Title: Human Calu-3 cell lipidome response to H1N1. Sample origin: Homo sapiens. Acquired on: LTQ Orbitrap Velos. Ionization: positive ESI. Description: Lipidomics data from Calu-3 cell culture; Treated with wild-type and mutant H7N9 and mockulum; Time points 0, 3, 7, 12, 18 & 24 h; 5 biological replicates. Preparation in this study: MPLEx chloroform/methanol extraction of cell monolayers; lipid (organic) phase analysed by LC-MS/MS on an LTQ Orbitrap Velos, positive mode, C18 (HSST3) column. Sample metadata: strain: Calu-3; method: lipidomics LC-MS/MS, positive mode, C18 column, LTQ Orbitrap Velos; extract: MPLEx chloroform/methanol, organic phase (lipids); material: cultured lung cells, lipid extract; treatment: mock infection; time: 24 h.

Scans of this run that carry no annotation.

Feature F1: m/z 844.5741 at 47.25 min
|Ion m/z|rel. int.|
|:---|:---|
|184.0705|10000|
|264.2650|8760|
|255.2280|1738|
|282.2754|1368|
|252.2642|1053|
|728.8020|616|
|225.8639|614|
|466.2091|602|
|634.4244|585|
|180.9755|570|
|659.2581|555|
|524.7174|529|
|115.8557|519|
|347.2449|517|
|686.3310|468|
|96.0363|462|
|150.8068|445|

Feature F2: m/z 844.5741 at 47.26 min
|Ion m/z|rel. int.|
|:---|:---|
|520.5787|10000|
|502.5510|6943|
|826.6515|5781|
|827.6313|4900|
|785.5416|4521|
|659.7092|4050|
|264.2858|3567|
|645.5803|2356|
|504.5889|2197|
|788.5406|2142|
|184.1659|2045|
|255.3104|1830|
|562.5757|1827|
|513.6641|1742|
|724.4575|1721|
|756.6033|1565|
|682.8029|1453|
|252.2681|1438|
|772.2474|1324|
|812.5328|1295|
|283.0652|1277|
|487.4343|1135|

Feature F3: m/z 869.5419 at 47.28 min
|Ion m/z|rel. int.|
|:---|:---|
|609.6053|10000|
|311.3815|1155|
|749.9238|949|
|809.7562|805|
|860.2172|790|
|627.6930|705|
|697.8787|641|
|367.4345|525|
|353.3826|502|
|539.4602|499|
|283.0934|474|
|670.6224|458|
|559.6462|418|
|293.2552|403|
|604.5864|382|
|603.7048|371|
|611.6389|365|
|716.6854|364|
|533.4293|347|
|261.0202|340|
|500.3832|324|
|811.6018|317|

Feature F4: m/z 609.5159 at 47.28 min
|Ion m/z|rel. int.|
|:---|:---|
|184.0707|10000|
|609.5214|9897|
|104.1057|5713|
|95.0844|2125|
|185.0746|1887|
|131.0838|1547|
|591.4482|1534|
|105.0686|1506|
|133.0991|1449|
|93.0687|1438|
|119.0839|1322|
|99.1158|1299|
|91.0532|1216|
|105.1094|1215|
|97.0997|1205|
|109.0996|1180|
|311.2304|1022|
|123.1149|990|
|145.0993|977|
|107.0841|970|
|121.0995|967|
|135.1151|908|

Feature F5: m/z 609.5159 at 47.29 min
|Ion m/z|rel. int.|
|:---|:---|
|281.2814|10000|
|155.1790|4482|
|553.4180|2673|
|293.2732|2163|
|311.1458|1956|
|369.4368|1901|
|225.2807|1676|
|183.2279|1484|
|141.0081|1218|
|367.3457|1116|
|581.5728|1111|
|209.1567|1074|
|211.0960|1061|
|201.1718|837|
|265.1772|833|
|307.1837|766|
|486.5363|693|
|187.1705|677|
|457.4308|663|
|179.0051|632|
|221.2040|612|
|131.0162|608|

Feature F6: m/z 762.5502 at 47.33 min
|Ion m/z|rel. int.|
|:---|:---|
|184.0708|10000|
|621.5363|4771|
|603.5262|4653|
|339.2848|4331|
|265.2492|1736|
|247.2386|632|
|135.1150|518|
|95.0844|497|
|121.0997|435|
|308.2908|376|
|185.0743|341|
|149.1306|335|
|109.0999|333|
|97.1000|324|
|124.9982|233|
|111.1155|207|

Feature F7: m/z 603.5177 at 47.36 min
|Ion m/z|rel. int.|
|:---|:---|
|603.5184|10000|
|95.0844|9546|
|109.0998|5928|
|93.0687|4490|
|121.0996|4272|
|107.0842|3044|
|97.1000|2661|
|123.1153|2595|
|96.0877|2477|
|135.1150|2466|
|110.1030|1979|
|163.1460|1758|
|122.1029|1552|
|91.0531|1517|
|108.0875|1411|
|94.0722|1375|
|149.1304|1213|
|164.1490|1171|
|119.0842|1072|
|105.0685|1071|
|133.0993|1047|
|136.1183|1008|

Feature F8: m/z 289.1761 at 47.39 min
|Ion m/z|rel. int.|
|:---|:---|
|271.2493|10000|
|243.2655|1671|
|253.2171|892|
|203.0346|872|
|225.1552|740|
|156.9778|730|
|106.0044|707|
|175.1393|671|
|157.9041|576|
|248.0461|497|
|211.1121|492|
|179.0563|487|
|161.9511|406|
|233.1613|385|
|207.2570|370|
|231.2452|361|
|165.0551|327|
|229.2362|305|
|137.1016|294|
|241.1402|257|
|149.1911|255|
|88.0649|247|

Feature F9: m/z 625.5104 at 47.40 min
|Ion m/z|rel. int.|
|:---|:---|
|339.2847|10000|
|95.0844|6318|
|625.5099|5181|
|121.0997|4309|
|119.0841|3923|
|109.0999|3442|
|91.0532|3384|
|105.0686|3235|
|133.0995|2986|
|135.1150|2844|
|93.0688|2644|
|341.3003|2544|
|107.0842|2247|
|203.1765|2151|
|131.0839|1923|
|97.1002|1913|
|265.2491|1715|
|117.0684|1564|
|149.1306|1534|
|123.1153|1365|
|145.0993|1115|
|247.2387|1040|

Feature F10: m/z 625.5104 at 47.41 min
|Ion m/z|rel. int.|
|:---|:---|
|339.2573|10000|
|341.3555|3369|
|269.2796|673|
|203.1773|549|
|393.3629|509|
|361.2686|342|
|175.1500|335|
|343.3174|294|
|197.1118|290|
|340.1609|256|
|607.6386|212|

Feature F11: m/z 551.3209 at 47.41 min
|Ion m/z|rel. int.|
|:---|:---|
|439.1973|10000|
|383.1361|3049|
|495.2594|1588|
|327.0734|309|

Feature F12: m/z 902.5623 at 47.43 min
|Ion m/z|rel. int.|
|:---|:---|
|884.6912|10000|
|885.6787|5159|
|640.7271|2844|
|844.6475|2544|
|875.5896|2500|
|603.7113|2473|
|590.1656|2046|
|674.3023|2016|
|857.6421|1916|
|642.6974|1777|
|820.6437|1632|
|874.0161|1617|
|589.4786|1591|
|783.7614|1559|
|883.6344|1543|
|828.7434|1508|
|700.6514|1487|
|799.6010|1487|
|740.8973|1407|
|648.6458|1281|
|744.5167|1253|
|550.4955|1155|

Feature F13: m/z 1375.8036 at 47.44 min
|Ion m/z|rel. int.|
|:---|:---|
|1188.8771|10000|
|1169.9631|9123|
|904.7816|6953|
|1285.8412|6521|
|1011.0391|4821|
|899.8096|4692|
|735.8596|3994|
|730.3810|3972|
|1239.1278|3520|
|1172.9836|3444|
|1171.7550|3214|
|1357.8340|3087|
|670.4494|2976|
|1253.1866|2551|
|1357.1714|2436|
|1272.8420|2373|
|940.8734|2179|
|680.8939|2119|
|1016.7031|2059|
|1092.7019|1910|
|672.6796|1857|
|774.3807|1726|

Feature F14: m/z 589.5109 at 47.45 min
|Ion m/z|rel. int.|
|:---|:---|
|95.0844|10000|
|121.0996|6733|
|135.1150|5879|
|109.0998|5669|
|97.1000|4329|
|107.0842|3210|
|93.0688|2954|
|149.1304|2539|
|123.1152|2056|
|111.1154|1907|
|137.1307|953|
|163.1456|737|
|151.1457|723|
|153.1249|641|
|233.2229|569|
|111.0789|551|
|265.2492|513|
|165.1612|471|
|251.2339|466|
|91.0529|422|
|177.1619|402|
|99.0790|350|

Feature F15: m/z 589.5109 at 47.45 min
|Ion m/z|rel. int.|
|:---|:---|
|265.1843|10000|
|251.1574|7576|
|515.5764|3774|
|321.2093|2738|
|307.3322|2279|
|247.2848|1754|
|233.1646|1712|
|135.0720|1190|
|571.4362|1159|
|533.5875|918|
|279.2787|794|
|528.3186|608|
|149.1245|601|
|266.0519|564|
|137.1688|554|
|162.9940|533|
|335.2659|533|
|177.1897|531|
|497.5873|524|
|319.3018|510|
|546.5534|475|
|151.1954|418|

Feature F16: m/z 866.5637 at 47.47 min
|Ion m/z|rel. int.|
|:---|:---|
|848.6450|10000|
|648.3760|4831|
|838.1531|4202|
|705.5322|3944|
|764.5452|1817|
|698.1919|1816|
|677.6974|1703|
|463.2902|1659|
|561.7947|1465|
|810.7407|1440|
|505.2072|1381|
|592.4236|1315|
|680.4385|1273|
|681.6826|1263|
|467.7676|1255|
|823.7681|1247|
|768.7682|1168|
|765.5248|1132|
|781.4587|1102|
|718.7058|1092|
|864.3623|1064|
|527.1917|1044|

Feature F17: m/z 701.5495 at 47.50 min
|Ion m/z|rel. int.|
|:---|:---|
|184.0657|10000|
|184.9963|1243|
|684.6517|1226|
|484.3120|312|
|643.5617|225|

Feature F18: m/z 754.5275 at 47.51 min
|Ion m/z|rel. int.|
|:---|:---|
|184.0236|10000|
|737.6583|1671|
|345.0542|1115|
|610.4777|1057|
|463.5143|1042|
|365.4525|811|
|624.7048|741|
|477.3567|552|
|314.9507|537|
|211.8712|435|
|699.5558|408|
|641.2544|402|
|476.2917|398|
|695.6118|381|
|717.8345|346|
|694.3125|308|
|215.7638|289|
|689.5616|279|
|185.0016|257|
|415.2641|257|
|254.1317|256|
|494.2704|246|

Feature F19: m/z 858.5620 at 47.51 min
|Ion m/z|rel. int.|
|:---|:---|
|184.0705|10000|
|283.0151|1477|
|185.0743|399|
|284.0193|302|
|124.9977|272|
|576.5079|235|
|104.1046|224|

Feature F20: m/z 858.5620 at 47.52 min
|Ion m/z|rel. int.|
|:---|:---|
|598.6180|10000|
|597.6505|5791|
|283.0013|5298|
|184.0741|5122|
|659.4318|3438|
|576.7032|2942|
|840.7645|1902|
|799.9012|1744|
|772.0190|1741|
|603.3909|1437|
|673.8651|1259|
|631.5302|1097|
|819.8789|1096|
|421.3600|1053|
|800.5681|1039|
|283.9574|1002|
|826.4005|994|
|655.9838|911|
|480.6776|856|
|731.8865|844|
|798.8777|841|
|700.5897|815|

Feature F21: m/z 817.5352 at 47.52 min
|Ion m/z|rel. int.|
|:---|:---|
|184.0705|10000|
|219.1711|6377|
|283.0153|1952|
|185.0743|1060|
|327.2459|718|
|328.2523|540|
|198.9700|436|
|354.2854|352|
|394.9489|300|
|579.8254|297|
|472.9230|294|
|280.9890|284|
|214.0203|284|
|359.0838|280|
|177.9137|278|
|183.8873|276|
|332.1165|276|
|96.8841|268|
|276.2496|268|

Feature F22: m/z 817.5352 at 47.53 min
|Ion m/z|rel. int.|
|:---|:---|
|535.7197|10000|
|283.0923|6695|
|199.0414|3483|
|663.5940|2490|
|623.4159|1754|
|432.4394|1533|
|593.2227|1474|
|234.1342|1311|
|354.1517|1063|
|606.7135|1058|
|732.3094|1054|
|598.3725|1027|
|729.7834|690|
|695.2860|635|
|800.6348|598|
|366.9460|584|
|321.2029|356|

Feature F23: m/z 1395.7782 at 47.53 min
|Ion m/z|rel. int.|
|:---|:---|
|1395.7789|10000|
|1249.7217|3848|
|884.5949|2074|
|696.2216|1663|
|722.5432|1090|
|550.1658|850|
|552.1813|677|
|1250.7261|619|
|534.1714|397|
|1233.7252|266|
|876.2836|252|
|406.1262|245|
|885.5964|245|
|388.1161|235|
|1087.6669|188|
|858.2745|162|
|712.2219|113|
|723.5499|106|
|730.2268|105|
|697.2269|96|

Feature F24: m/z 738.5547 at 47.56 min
|Ion m/z|rel. int.|
|:---|:---|
|603.5839|10000|
|184.0997|7488|
|475.4197|5114|
|265.2071|3731|
|679.4513|3490|
|682.5131|3459|
|721.7141|3308|
|419.3743|3046|
|454.3371|2531|
|720.8096|2454|
|664.9161|2296|
|680.5513|1999|
|219.2580|1852|
|211.0025|1669|
|457.3404|1561|
|319.2434|1489|
|584.8838|1441|
|711.6573|1373|
|485.4848|1351|
|362.9246|1302|
|339.4198|1193|
|474.0994|1184|

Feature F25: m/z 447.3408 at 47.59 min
|Ion m/z|rel. int.|
|:---|:---|
|289.0918|10000|
|141.0805|5156|
|307.1654|1862|
|85.1120|895|
|99.1081|818|
|148.9564|420|

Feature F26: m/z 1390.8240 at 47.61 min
|Ion m/z|rel. int.|
|:---|:---|
|1303.8063|10000|
|1119.8776|7764|
|1355.0557|5643|
|1307.7887|5108|
|1167.1331|4674|
|1381.5035|3942|
|1072.7795|3900|
|1317.5660|3754|
|873.5969|3697|
|1257.6927|3512|
|705.7998|3365|
|726.5029|3261|
|644.3224|3225|
|756.6973|3222|
|1023.0614|2645|
|654.4209|2620|
|1026.8538|2602|
|1283.4608|2554|
|687.8942|2521|
|909.7611|1962|
|1063.1169|1774|
|903.6650|1611|

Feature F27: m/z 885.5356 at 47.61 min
|Ion m/z|rel. int.|
|:---|:---|
|184.0708|10000|
|283.0151|8747|
|284.0187|2337|
|341.2449|1299|
|285.0210|1254|
|341.2997|1224|
|625.5119|1172|
|722.5439|1098|
|285.2185|980|
|185.0763|964|
|365.1043|909|
|313.2699|787|
|203.0480|709|
|109.0996|706|
|402.1684|688|
|695.6542|632|
|124.9974|578|
|117.9040|545|
|341.1429|528|
|248.0916|511|
|508.3632|492|
|246.8515|485|

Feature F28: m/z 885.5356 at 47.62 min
|Ion m/z|rel. int.|
|:---|:---|
|625.5656|10000|
|282.9379|2354|
|603.5401|995|
|341.2699|964|
|624.6842|940|
|723.7340|745|
|867.8647|697|
|626.5952|598|
|283.9036|576|
|623.5564|535|
|285.1354|498|
|868.6814|377|
|369.2729|353|
|339.6680|327|
|702.8967|291|
|313.2502|269|
|408.8480|218|
|485.1794|209|

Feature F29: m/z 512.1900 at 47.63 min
|Ion m/z|rel. int.|
|:---|:---|
|204.0149|10000|
|366.1705|3965|
|167.9886|1743|
|137.9827|1426|
|186.0740|924|
|350.2014|817|
|493.4679|209|
|494.4620|208|

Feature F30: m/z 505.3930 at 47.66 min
|Ion m/z|rel. int.|
|:---|:---|
|487.4571|10000|
|488.4596|8433|
|447.4909|4897|
|463.4396|3010|
|411.3105|2267|
|303.2019|2156|
|469.3760|2122|
|459.2995|1965|
|295.9482|1847|
|359.2040|1534|
|406.8714|1300|
|357.2990|1197|
|448.5274|1157|
|337.3028|1020|
|490.2412|972|
|351.1223|851|
|433.4742|789|
|431.3058|735|
|308.7376|640|
|371.2224|598|

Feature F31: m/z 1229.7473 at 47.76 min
|Ion m/z|rel. int.|
|:---|:---|
|1212.0156|10000|
|1093.8129|8823|
|1030.6777|6402|
|1067.7881|5763|
|544.5453|3711|
|1059.7296|3581|
|673.5254|3502|
|1213.7450|3246|
|703.6613|2202|
|790.7004|2024|
|972.8818|1883|
|1128.1493|1876|
|1007.0361|1822|
|288.9830|1640|
|1199.7533|1495|
|869.6016|1315|
|985.1768|1261|
|1056.0460|1085|
|877.6754|1034|
|1159.8165|1026|
|767.5210|990|
|405.6911|953|

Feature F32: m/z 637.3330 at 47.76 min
|Ion m/z|rel. int.|
|:---|:---|
|637.3326|10000|
|431.1685|6484|
|184.0706|2874|
|581.2333|2483|
|367.1981|2091|
|311.1364|1475|
|525.1716|1304|
|375.1068|1055|
|281.1263|878|
|337.1876|833|
|385.2089|574|
|393.0807|546|
|185.0743|432|
|255.0744|404|
|337.0192|318|
|243.0145|245|
|353.1827|227|
|293.1258|214|
|319.0456|204|
|469.1102|201|
|225.0638|188|
|297.1208|187|

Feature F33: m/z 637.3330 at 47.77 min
|Ion m/z|rel. int.|
|:---|:---|
|581.2754|10000|
|431.1634|2377|
|637.3414|1180|
|375.0913|944|
|432.1572|548|
|367.2155|420|
|525.2426|385|
|184.1216|370|
|376.1342|241|
|582.3602|206|

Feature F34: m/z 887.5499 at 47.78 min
|Ion m/z|rel. int.|
|:---|:---|
|627.6031|10000|
|869.6636|1582|
|625.6285|447|
|626.7327|383|
|851.7876|344|
|829.6178|333|
|623.4839|327|
|345.3209|323|
|298.9750|316|
|619.3765|223|
|628.5345|216|
|868.6267|206|

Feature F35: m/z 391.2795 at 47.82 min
|Ion m/z|rel. int.|
|:---|:---|
|373.4017|10000|
|249.2716|9066|
|137.0773|4811|
|279.1715|4796|
|261.2282|4355|
|347.2363|4021|
|147.0430|3818|
|221.2044|3232|
|299.2991|2910|
|123.1442|1602|
|259.2119|1597|
|195.0270|1543|
|213.0675|1497|
|152.1207|1302|

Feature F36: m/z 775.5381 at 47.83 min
|Ion m/z|rel. int.|
|:---|:---|
|757.8795|10000|
|184.0694|4586|
|758.8628|3704|
|675.3629|3089|
|475.3690|2938|
|661.5613|1816|
|743.5187|1555|
|523.5422|1554|
|643.7966|1469|
|756.5750|1425|
|729.7677|1353|
|507.8700|1278|
|342.8566|870|
|716.6644|741|

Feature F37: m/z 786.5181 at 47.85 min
|Ion m/z|rel. int.|
|:---|:---|
|601.5303|10000|
|184.0158|9478|
|768.6542|4048|
|727.5198|1193|
|688.6461|995|
|522.4136|938|
|730.5552|825|
|645.6396|723|
|520.4338|479|
|602.7877|312|
|447.3229|288|
|524.4705|254|
|769.5125|250|
|718.5576|247|
|728.6825|239|
|185.0047|222|
|490.3166|215|
|740.6322|212|
|758.6868|203|

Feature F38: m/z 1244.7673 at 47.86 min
|Ion m/z|rel. int.|
|:---|:---|
|554.5080|10000|
|261.1716|8398|
|749.5815|7256|
|1040.4891|5947|
|1082.4937|5566|
|953.4752|5151|
|1164.5432|4810|
|884.4664|4409|
|1170.5465|4236|
|1227.8690|4128|
|459.8666|4009|
|1214.0516|3335|
|920.4841|3252|
|912.6039|2937|
|1138.8512|2162|
|684.4649|1873|
|655.2249|1807|
|641.2297|1742|
|1103.8038|1722|
|444.4302|1677|
|1180.7159|1604|
|1216.1097|1505|

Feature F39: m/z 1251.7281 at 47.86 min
|Ion m/z|rel. int.|
|:---|:---|
|1251.7283|10000|
|885.5981|6519|
|886.6004|6392|
|1048.6509|2307|
|884.5963|2209|
|1047.6498|1580|
|388.1162|840|
|389.1196|388|
|226.0654|355|
|1046.6461|323|
|731.2305|199|
|723.5457|183|
|730.2236|144|

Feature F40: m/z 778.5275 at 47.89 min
|Ion m/z|rel. int.|
|:---|:---|
|184.0936|10000|
|760.6857|2681|
|761.4996|1245|
|719.6493|1091|
|477.5411|1030|
|498.4542|743|
|511.9798|731|
|222.1453|614|
|720.6860|458|
|476.2593|453|
|423.0100|446|
|709.8724|406|
|647.9801|403|
|401.1259|359|
|154.9621|333|
|625.9790|262|
|295.2061|246|

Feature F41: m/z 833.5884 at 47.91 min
|Ion m/z|rel. int.|
|:---|:---|
|184.0703|10000|
|283.0139|3149|
|207.9948|2250|
|185.0750|1300|
|650.5073|754|
|699.2497|526|
|457.3496|499|
|521.6992|496|
|718.7587|481|
|298.8137|477|
|225.0418|463|
|269.1404|461|
|774.4575|457|
|565.9154|451|
|160.9097|434|
|676.5710|404|
|95.0189|387|

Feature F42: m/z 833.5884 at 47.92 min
|Ion m/z|rel. int.|
|:---|:---|
|774.6179|10000|
|495.3481|8163|
|648.6755|6443|
|699.4458|5522|
|815.8196|5027|
|775.3961|4384|
|746.6665|4139|
|283.1508|4105|
|575.5266|3762|
|797.5955|3122|
|649.3174|3065|
|356.1989|2949|
|508.3638|2616|
|737.2406|2591|
|626.6870|2428|
|576.5071|2413|
|791.6154|2381|
|573.8247|2362|
|208.0092|2322|
|477.2937|2290|
|309.0918|2276|
|651.4406|2214|

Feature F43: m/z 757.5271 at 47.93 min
|Ion m/z|rel. int.|
|:---|:---|
|184.0704|10000|
|339.2840|4700|
|155.0083|2529|
|185.0739|2301|
|186.0749|1448|
|265.2492|844|
|109.0999|499|
|299.0564|447|
|98.9824|381|
|195.0001|332|
|149.0437|320|
|95.0847|292|
|415.0303|276|
|247.2390|273|
|359.0218|271|
|121.0988|241|
|355.0641|239|
|281.0448|219|
|207.9959|203|
|490.7300|202|

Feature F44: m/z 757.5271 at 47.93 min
|Ion m/z|rel. int.|
|:---|:---|
|339.2834|10000|
|739.6205|6050|
|184.0480|3743|
|740.6747|1864|
|683.5754|1332|
|419.3362|1245|
|607.6630|483|
|617.6503|463|
|701.4364|458|
|475.3887|388|
|247.2154|359|
|685.2759|357|
|471.3311|287|
|502.0809|279|
|519.3203|276|
|656.6794|276|
|665.5143|265|
|402.4079|263|
|281.0896|260|
|573.4951|220|
|603.6173|215|
|697.5515|204|

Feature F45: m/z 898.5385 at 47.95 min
|Ion m/z|rel. int.|
|:---|:---|
|881.5079|10000|
|687.5024|4167|
|880.3817|3927|
|862.9183|3274|
|636.5575|3171|
|543.3311|3153|
|868.6740|2990|
|838.6198|2676|
|836.7963|2378|
|361.3502|2123|
|762.6052|2098|
|848.6072|2089|
|611.3414|1746|
|822.7861|1639|
|397.2745|1416|
|638.8386|1413|
|303.1406|1298|
|727.3662|1236|
|855.8094|1126|
|642.2489|1121|
|493.1313|1109|
|861.5885|942|

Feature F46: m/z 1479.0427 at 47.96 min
|Ion m/z|rel. int.|
|:---|:---|
|774.7789|10000|
|1416.8308|9840|
|1297.6465|8188|
|511.1440|7340|
|903.6139|5946|
|1273.6285|4490|
|1354.7556|4115|
|1250.1195|3999|
|640.7224|3781|
|1420.2872|3412|
|1371.1759|2270|
|1398.5229|2182|
|1284.4336|2127|
|1172.4331|1916|
|1403.1033|1714|
|419.3534|1620|
|1442.8745|1602|
|582.9581|1393|
|1090.0979|1283|
|1212.0264|1234|
|921.7726|1172|
|621.6286|1092|

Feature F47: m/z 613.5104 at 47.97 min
|Ion m/z|rel. int.|
|:---|:---|
|327.2848|10000|
|95.0843|4841|
|119.0840|3560|
|91.0531|2949|
|613.5063|2754|
|109.0997|2566|
|133.0993|2422|
|105.0685|2351|
|203.1765|2188|
|93.0687|1865|
|97.0999|1569|
|121.0995|1344|
|147.1148|1317|
|107.0841|1250|
|123.1153|1241|
|131.0836|1219|
|117.0683|1213|
|381.2947|969|
|161.1305|779|
|135.1149|742|
|253.2488|714|
|171.1143|665|

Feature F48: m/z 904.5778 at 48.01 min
|Ion m/z|rel. int.|
|:---|:---|
|887.5699|10000|
|848.8461|4888|
|719.6603|4778|
|428.4493|4097|
|686.4694|3474|
|309.3433|3015|
|577.5925|2881|
|531.4333|2581|
|736.9072|2500|
|886.9332|2379|
|641.6281|2183|
|412.7690|2034|
|699.4655|1992|
|286.9508|1895|
|635.4490|1892|
|604.6152|1852|
|649.6465|1797|
|828.8184|1753|
|737.7083|1652|
|732.5490|1591|
|704.6147|1497|
|872.6294|1465|

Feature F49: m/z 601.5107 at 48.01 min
|Ion m/z|rel. int.|
|:---|:---|
|95.0843|10000|
|601.5103|7202|
|109.0997|7197|
|121.0995|5811|
|313.2690|5645|
|135.1148|4146|
|123.1152|3403|
|107.0841|3311|
|93.0686|3215|
|97.0999|2444|
|339.2843|1884|
|149.1302|1882|
|133.0994|1545|
|137.1305|1429|
|119.0840|1407|
|265.2481|1312|
|105.0684|1210|
|163.1460|1176|
|91.0531|1140|
|97.0636|1108|
|147.1147|1002|
|111.1153|982|

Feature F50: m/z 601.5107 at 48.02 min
|Ion m/z|rel. int.|
|:---|:---|
|313.2521|10000|
|339.3008|4646|
|345.2538|887|
|271.2787|701|
|319.3800|607|
|263.2700|569|
|337.3332|538|
|265.2011|503|
|311.2945|453|
|245.2457|377|
|177.1313|327|
|527.4543|313|
|175.2152|282|
|367.3954|263|
|187.1808|244|
|163.1879|241|
|289.2978|232|
|341.3892|215|
|173.0522|214|
|545.6021|211|
|247.3074|209|

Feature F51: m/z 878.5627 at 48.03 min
|Ion m/z|rel. int.|
|:---|:---|
|861.7477|10000|
|819.8291|8379|
|660.3918|5073|
|860.6592|4924|
|238.0253|4055|
|733.5468|3499|
|559.4086|3411|
|780.9111|2996|
|798.7145|2776|
|595.2728|2488|
|842.4708|2366|
|677.2834|2290|
|791.6552|2169|
|809.8108|1869|
|693.5522|1813|
|859.8241|1757|
|818.3112|1653|
|511.3712|1609|
|459.3667|1504|
|716.7078|1365|
|680.8055|1305|
|574.7726|1265|

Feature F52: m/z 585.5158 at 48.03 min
|Ion m/z|rel. int.|
|:---|:---|
|237.0758|10000|
|238.0764|8941|
|239.0719|6953|
|95.0843|4389|
|91.0530|3687|
|240.0739|3642|
|105.0684|3486|
|133.0992|3168|
|119.0837|2859|
|93.0688|2586|
|203.1765|2532|
|287.2324|2487|
|121.0995|2282|
|269.2229|2138|
|147.1147|1933|
|107.0841|1925|
|109.0998|1821|
|97.1000|1784|
|135.1151|1751|
|131.0836|1680|
|117.0685|1516|
|171.1134|1516|

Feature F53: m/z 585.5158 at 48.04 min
|Ion m/z|rel. int.|
|:---|:---|
|269.1754|10000|
|536.1554|4096|
|203.1583|3145|
|281.2499|2759|
|287.1688|2370|
|271.1912|1447|
|185.1026|1178|
|567.4628|1099|
|353.3948|1080|
|225.1909|1065|
|201.1015|946|
|213.1062|917|
|299.2735|815|
|189.1581|800|
|187.0960|777|
|175.1210|760|
|199.0795|741|
|215.1704|734|
|171.0765|611|
|159.1293|598|
|141.0811|555|
|241.1826|533|

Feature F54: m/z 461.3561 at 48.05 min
|Ion m/z|rel. int.|
|:---|:---|
|444.2974|10000|
|321.2380|8486|
|307.1036|5703|
|443.4765|5119|
|141.1144|4078|
|417.4810|2998|
|442.3961|2487|
|289.1133|2392|
|243.1164|2131|
|339.3092|2081|
|390.3194|1900|
|223.1974|1782|
|420.2238|1774|
|321.8610|1527|
|401.0242|1527|
|99.1341|1491|
|180.1223|1383|
|167.0263|1350|
|431.7128|1299|
|292.2484|1174|
|428.3275|1121|
|373.2953|1114|

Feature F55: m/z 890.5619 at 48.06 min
|Ion m/z|rel. int.|
|:---|:---|
|287.2149|10000|
|705.7148|9837|
|288.1815|7233|
|872.4778|7116|
|505.2570|7066|
|720.3895|6637|
|672.2991|6008|
|873.4822|5466|
|354.4362|5380|
|504.3398|5208|
|856.3918|4892|
|463.4586|4245|
|586.0028|4001|
|482.4483|3962|
|871.6477|3743|
|812.3025|3684|
|263.2414|3630|
|658.4561|3248|
|301.2630|3085|
|884.8923|2898|
|407.3423|2495|
|625.5998|2448|

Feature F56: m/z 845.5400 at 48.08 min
|Ion m/z|rel. int.|
|:---|:---|
|222.0104|10000|
|184.0704|6880|
|265.2681|5767|
|264.2648|4902|
|120.9643|1558|
|647.4908|1443|
|266.2705|1312|
|124.0356|767|
|522.5086|758|
|252.2664|750|
|253.8278|696|
|294.0762|657|
|241.1856|656|
|401.6953|623|
|301.8563|594|
|138.0112|585|
|768.8344|583|
|617.2398|574|
|103.8801|565|
|728.7613|565|
|472.4859|554|
|574.5295|547|

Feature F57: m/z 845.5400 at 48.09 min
|Ion m/z|rel. int.|
|:---|:---|
|264.1945|10000|
|503.7482|7271|
|504.8232|7100|
|628.4893|6157|
|828.6646|4243|
|647.6404|3765|
|759.5258|3706|
|221.9899|3499|
|586.5504|3494|
|521.5553|3218|
|630.7116|2301|
|486.3791|1803|
|684.4532|1622|
|643.6461|1508|
|522.6528|1382|
|575.0211|1184|
|745.6404|1158|
|502.7153|1153|
|732.6176|1097|
|368.3532|1083|
|790.7186|1057|
|520.5698|1040|

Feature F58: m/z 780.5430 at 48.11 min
|Ion m/z|rel. int.|
|:---|:---|
|184.0590|10000|
|441.3616|1132|
|685.4729|458|
|422.4726|421|
|600.9291|403|
|184.9184|385|
|165.9941|308|
|442.4280|300|
|762.5341|285|
|301.8829|217|
|722.9725|202|

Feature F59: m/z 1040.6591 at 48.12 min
|Ion m/z|rel. int.|
|:---|:---|
|1022.5665|10000|
|730.3925|4984|
|878.5367|3252|
|678.5587|2978|
|647.9098|2908|
|911.3408|2558|
|389.1138|2302|
|877.6079|2148|
|783.2935|1876|
|919.5371|1840|
|870.7905|1741|
|855.2380|1732|
|536.8179|1524|
|626.4266|1345|
|661.7521|1325|
|471.7506|1224|
|798.7828|1194|
|545.8231|1143|
|379.7384|1079|
|920.7139|1030|
|473.3531|1016|
|925.8875|989|

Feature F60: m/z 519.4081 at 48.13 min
|Ion m/z|rel. int.|
|:---|:---|
|501.5415|10000|
|284.1634|9137|
|504.2884|6736|
|412.1247|4161|
|234.0422|3357|
|423.5104|3290|
|463.2809|2958|
|413.3942|2789|
|341.0515|1927|
|392.2912|1795|
|477.2633|1362|
|503.0251|1283|
|205.1402|1263|
|376.2833|1043|
|408.7278|939|
|397.7806|923|
|237.2308|823|
|197.9616|526|
